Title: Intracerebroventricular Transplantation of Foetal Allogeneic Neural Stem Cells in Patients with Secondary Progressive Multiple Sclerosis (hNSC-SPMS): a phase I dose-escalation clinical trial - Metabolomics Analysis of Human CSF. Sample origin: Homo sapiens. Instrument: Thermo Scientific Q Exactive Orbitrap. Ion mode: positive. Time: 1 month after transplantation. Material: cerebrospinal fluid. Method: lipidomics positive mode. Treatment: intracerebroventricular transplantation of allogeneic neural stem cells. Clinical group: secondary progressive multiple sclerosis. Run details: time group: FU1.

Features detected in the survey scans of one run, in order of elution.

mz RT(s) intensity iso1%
671.2431 221 1.4e4 -
441.2249 223 1.6e5 29
546.9558 223 6.3e4 -
515.0079 223 5.8e4 -
968.7702 223 4.4e4 82
490.2284 223 3.0e4 -
628.9586 223 2.9e4 -
838.7852 223 2.5e4 -
453.2248 223 2.5e4 -
694.9876 223 2.4e4 -
284.9724 224 1.7e5 -
300.9464 224 8.3e4 -
202.9693 224 6.2e4 -
852.8008 224 4.4e4 -
562.9295 224 3.9e4 -
218.9433 224 3.4e4 -
366.9756 224 2.9e4 -
316.9204 224 2.6e4 -
136.9402 224 2.5e4 -
480.3229 224 2.5e4 -
430.2436 224 1.4e4 -
472.2175 224 1.4e4 -
492.4049 225 2.8e4 -
880.8316 225 2.5e4 -
227.0833 225 2.2e4 -
473.2897 225 2.0e4 -
311.3138 225 1.6e4 -
776.9905 225 1.4e4 -
647.4586 225 1.3e4 -
323.1640 225 1.1e4 -
937.8610 226 9.4e4 84
531.2723 226 2.0e4 -
575.1052 226 1.6e4 -
168.0373 226 1.2e4 -
972.8989 228 5.7e4 71
908.8631 228 1.7e4 -
726.9352 228 1.1e4 -
720.4101 229 3.1e4 -
260.9279 229 1.3e4 -
186.1489 229 1.3e4 -
185.1284 229 1.2e4 -
478.2807 230 4.9e4 -
1116.9957 230 1.9e4 96
174.1489 230 1.3e4 -
570.1896 230 9.6e3 -
367.3765 232 1.4e4 -
169.0348 232 1.1e4 -
316.3212 233 3.0e4 -
559.1318 233 1.5e4 -
288.2533 233 1.5e4 -
1081.9587 233 1.4e4 -
211.1441 233 1.2e4 -
200.9967 233 1.2e4 -
285.1179 234 1.2e4 -
401.1960 236 1.7e4 -
202.1801 236 1.6e4 -
1285.1851 236 1.3e4 109
184.1890 237 5.6e4 -
173.0962 237 3.8e4 -
204.1165 237 1.3e4 -
358.0669 237 1.2e4 -
257.2667 238 1.6e5 -
189.0910 238 1.3e4 -
297.2902 238 1.0e4 -
171.1379 238 9.6e3 -
420.2467 240 8.9e4 20
448.2694 240 6.6e4 -
419.2068 240 1.6e4 -
239.2249 240 1.1e4 -
285.2982 241 1.2e5 -
546.4001 241 1.2e4 -
523.1881 241 1.0e4 -
136.7346 241 8.2e3 -
379.2020 242 1.1e4 -
142.1227 243 1.5e4 -
223.0962 246 8.5e3 -
396.1751 249 1.5e4 -
604.3269 249 1.0e4 -
412.1885 250 4.2e4 -
432.2468 250 2.3e4 -
258.2703 250 1.5e4 -
523.0970 250 1.1e4 -
394.1796 251 3.5e4 -
472.1316 251 2.1e4 -
449.2735 251 1.9e4 -
470.2540 251 1.4e4 -
300.1675 251 1.2e4 -
444.1505 253 1.7e4 -
768.4108 253 1.5e4 -
519.2361 253 1.3e4 -
189.0911 253 1.2e4 -
493.2586 254 2.4e4 -
313.1435 254 1.9e4 -
549.2340 254 1.5e4 -
610.1844 254 1.4e4 -
201.0720 255 2.3e4 -
387.1803 255 1.9e4 -
340.3577 255 1.8e4 -
161.0408 255 1.6e4 -
286.3016 255 1.5e4 -
196.0587 255 1.5e4 -
240.2323 255 1.1e4 -
210.1205 256 1.9e5 -
170.1540 256 2.8e4 -
452.3946 256 1.9e4 -
493.1009 256 1.6e4 -
279.2320 256 1.4e4 -
498.2489 256 1.3e4 -
462.1610 258 6.3e4 -
417.1322 258 3.3e4 -
419.2265 258 3.1e4 -
413.2323 258 2.8e4 -
197.0540 258 1.4e4 -
197.0789 258 1.3e4 -
344.1041 258 1.3e4 -
431.2430 259 8.9e4 -
205.0038 259 4.5e4 -
243.1190 259 3.5e4 -
490.3164 259 2.5e4 -
575.3200 259 2.0e4 -
794.4468 259 1.7e4 -
347.0963 259 1.4e4 -
261.1303 259 1.3e4 -
397.1419 260 2.8e4 -
284.1857 260 1.4e4 -
431.0682 262 1.2e4 -
220.1030 263 7.7e4 -
383.2217 263 2.3e4 -
359.1856 263 1.5e4 -
259.0966 263 1.4e4 -
496.4209 263 1.4e4 -
288.2533 263 1.4e4 -
155.1543 264 2.4e5 -
169.1700 264 1.9e5 13
461.2898 264 1.2e5 34
239.1008 264 2.9e4 -
433.1083 264 2.6e4 -
504.2080 264 2.6e4 -
438.1418 264 2.3e4 -
661.3582 264 2.0e4 -
517.2113 264 1.7e4 -
595.2023 264 1.5e4 -
424.3637 264 1.5e4 -
453.1165 264 1.3e4 -
526.3166 266 1.8e5 -
262.1500 266 1.6e5 17
418.2225 266 1.4e5 -
435.1421 266 1.4e5 35
130.1592 266 1.1e5 14
135.0805 266 1.1e5 -
274.2740 266 5.8e4 -
251.1279 266 5.6e4 -
225.1962 266 4.4e4 -
204.1165 266 3.3e4 -
238.1054 266 3.1e4 -
501.2332 266 2.9e4 -
204.0198 266 2.6e4 -
479.1855 266 2.5e4 -
570.4577 266 2.0e4 -
401.2322 266 2.0e4 -
342.1782 266 2.0e4 -
430.2437 266 1.9e4 -
241.1733 266 1.8e4 -
240.1026 266 1.8e4 -
452.1231 266 1.7e4 -
394.3459 266 1.7e4 -
282.1225 266 1.6e4 -
235.2379 266 1.5e4 -
679.0139 266 1.5e4 -
219.0740 266 1.5e4 -
220.1696 266 1.5e4 -
590.4263 266 1.4e4 -
520.1856 266 1.3e4 -
337.0575 266 1.3e4 -
241.0980 266 1.3e4 -
271.2267 266 1.2e4 -
540.4472 266 1.2e4 -
220.1395 266 1.2e4 -
319.0172 266 1.2e4 -
247.0507 267 1.5e5 -
436.2335 267 1.1e5 26
396.2287 267 6.2e4 -
228.0197 267 3.4e4 -
184.1697 267 3.2e4 -
161.0960 267 2.7e4 -
265.1433 267 1.7e4 -
556.4421 267 1.6e4 -
205.1171 267 1.5e4 -
460.1279 267 1.5e4 -
266.1196 267 1.3e4 -
168.0373 267 1.2e4 -
154.0976 267 1.2e4 -
477.1891 268 6.3e4 -
441.1757 268 4.3e4 -
525.1891 268 3.6e4 -
552.2086 268 1.2e4 -
299.1642 269 6.4e4 22
574.3166 269 5.5e4 -
470.1348 269 2.6e4 -
502.2357 269 2.6e4 -
212.0372 269 2.0e4 -
225.2091 269 1.8e4 -
193.0066 269 1.7e4 -
439.1885 269 1.7e4 -
528.3228 269 1.4e4 -
144.1020 271 1.2e4 -
479.3199 272 1.3e5 -
290.0816 272 6.2e4 -
378.2179 272 5.2e4 -
702.3996 272 2.9e4 -
430.2590 272 2.5e4 -
200.1646 272 2.4e4 -
379.1305 272 2.1e4 -
170.1652 272 1.7e4 -
526.1910 272 1.6e4 -
441.1890 272 1.4e4 -
442.1784 272 1.4e4 -
776.9900 272 1.4e4 -
438.2757 273 3.1e4 -
643.3464 273 2.6e4 -
526.2818 273 2.6e4 -
468.3898 273 2.0e4 -
302.3053 273 1.6e4 -
158.1540 273 1.5e4 -
197.0220 273 1.5e4 -
186.1489 273 1.4e4 -
647.4585 273 1.3e4 -
549.2344 273 1.3e4 -
153.1023 273 1.2e4 -
420.2648 275 2.0e4 -
531.2724 275 1.4e4 -
538.3166 276 2.2e4 -
512.4159 276 1.8e4 -
222.1002 276 1.2e4 -
379.2026 276 1.1e4 -
241.2163 277 1.4e4 -
519.2360 277 1.2e4 -
419.2620 279 1.3e5 -
141.1387 279 7.9e4 -
341.1748 279 7.1e4 -
527.3199 279 6.1e4 -
642.3426 279 5.9e4 -
486.2758 279 4.0e4 -
226.1802 279 3.7e4 -
248.0347 279 2.9e4 -
156.1577 279 2.5e4 -
526.4316 279 2.5e4 -
493.1665 279 2.1e4 -
198.1853 279 1.5e4 -
449.1489 279 1.1e4 -
251.1642 280 2.4e5 17
467.2433 280 2.5e4 -
478.1918 280 2.4e4 -
434.1127 280 1.4e4 -
248.0507 280 1.4e4 -
540.4473 280 1.4e4 -
467.1252 280 1.4e4 -
231.0683 280 1.1e4 -
660.3530 281 4.7e4 -
678.3637 281 3.0e4 69
463.1629 281 2.2e4 -
468.2651 281 1.9e4 -
457.1989 281 1.9e4 -
614.4836 281 1.9e4 -
546.4000 281 1.6e4 -
644.9322 282 1.5e4 -
241.0980 282 1.4e4 -
451.1196 284 4.9e4 -
271.0506 284 3.3e4 -
290.2690 284 3.2e4 -
478.1386 284 2.9e4 -
459.1866 285 1.1e5 38
146.1540 285 8.5e4 -
475.1644 285 6.4e4 -
239.1259 285 4.6e4 -
236.0726 285 4.6e4 -
256.1843 285 4.0e4 -
255.1033 285 3.3e4 -
230.2479 285 3.2e4 -
278.1277 285 2.5e4 -
457.1532 285 2.2e4 -
213.0565 285 2.1e4 -
219.0303 286 2.5e5 -
161.0660 286 2.0e5 -
181.0286 286 1.9e5 -
319.0554 286 1.8e5 -
301.0448 286 1.8e5 -
140.0020 286 1.8e5 -
303.0778 286 1.7e5 26
175.0644 286 1.6e5 -
218.0701 286 1.6e5 8
159.0329 286 1.6e5 -
235.1219 286 1.4e5 -
218.1066 286 1.4e5 -
342.0714 286 1.3e5 -
326.0938 286 1.2e5 -
237.1375 286 1.2e5 -
241.0861 286 1.1e5 -
177.0800 286 1.1e5 -
237.1011 286 9.7e4 -
143.0552 286 8.5e4 -
217.1114 286 8.0e4 -
260.1536 286 7.7e4 -
158.0490 286 7.5e4 -
201.0974 286 7.0e4 -
179.0766 286 7.0e4 -
319.0176 286 6.5e4 -
249.2538 286 6.1e4 -
277.1688 286 5.9e4 -
321.0801 286 5.6e4 -
216.0910 286 5.4e4 -
279.1119 286 5.3e4 -
379.0751 286 5.1e4 -
279.1845 286 5.0e4 -
261.1551 286 4.9e4 -
179.0479 286 4.8e4 -
238.0612 286 4.8e4 -
285.0666 286 4.8e4 -
235.2381 286 4.6e4 -
195.0542 286 4.5e4 -
241.1229 286 4.3e4 -
247.1139 286 3.7e4 -
496.3404 286 3.6e4 -
201.1085 286 3.5e4 -
258.1380 286 3.5e4 -
323.0770 286 3.3e4 -
266.1450 286 3.2e4 -
163.0636 286 3.0e4 -
222.0925 286 2.6e4 -
205.0671 286 2.1e4 -
368.4253 286 2.0e4 -
224.0979 286 1.9e4 -
139.9880 288 2.5e5 -
178.0502 288 1.6e5 -
185.0825 288 1.5e5 -
158.0119 288 1.2e5 -
220.0280 288 1.2e5 -
225.1085 288 1.2e5 -
141.9835 288 1.2e5 -
175.9854 288 1.0e5 -
155.9955 288 1.0e5 -
241.0361 288 9.8e4 -
161.0145 288 9.8e4 -
305.1100 288 9.0e4 -
181.0146 288 8.8e4 -
197.0222 288 7.8e4 -
140.9859 288 6.9e4 -
180.0454 288 6.7e4 -
157.9747 288 6.3e4 -
160.0169 288 6.3e4 -
176.9832 288 6.2e4 -
140.9958 288 6.1e4 -
303.1141 288 6.0e4 -
142.0350 288 5.6e4 -
158.9726 288 5.2e4 -
216.0531 288 5.1e4 -
160.0066 288 5.0e4 -
183.0101 288 4.6e4 -
177.9809 288 4.4e4 -
237.0640 288 4.4e4 -
175.0014 288 4.0e4 -
157.9910 288 3.7e4 -
182.0223 288 3.7e4 -
261.1809 288 3.4e4 -
222.0051 288 2.9e4 -
284.3313 288 2.2e4 -
167.0486 288 2.0e4 -
247.1667 289 9.5e4 -
349.0007 289 1.6e4 -
280.9543 290 4.6e4 -
146.1653 290 3.2e4 -
281.9521 290 2.2e4 -
164.9206 292 5.3e4 -
154.1202 292 4.0e4 -
379.1304 293 1.1e4 -
278.1794 294 1.6e4 -
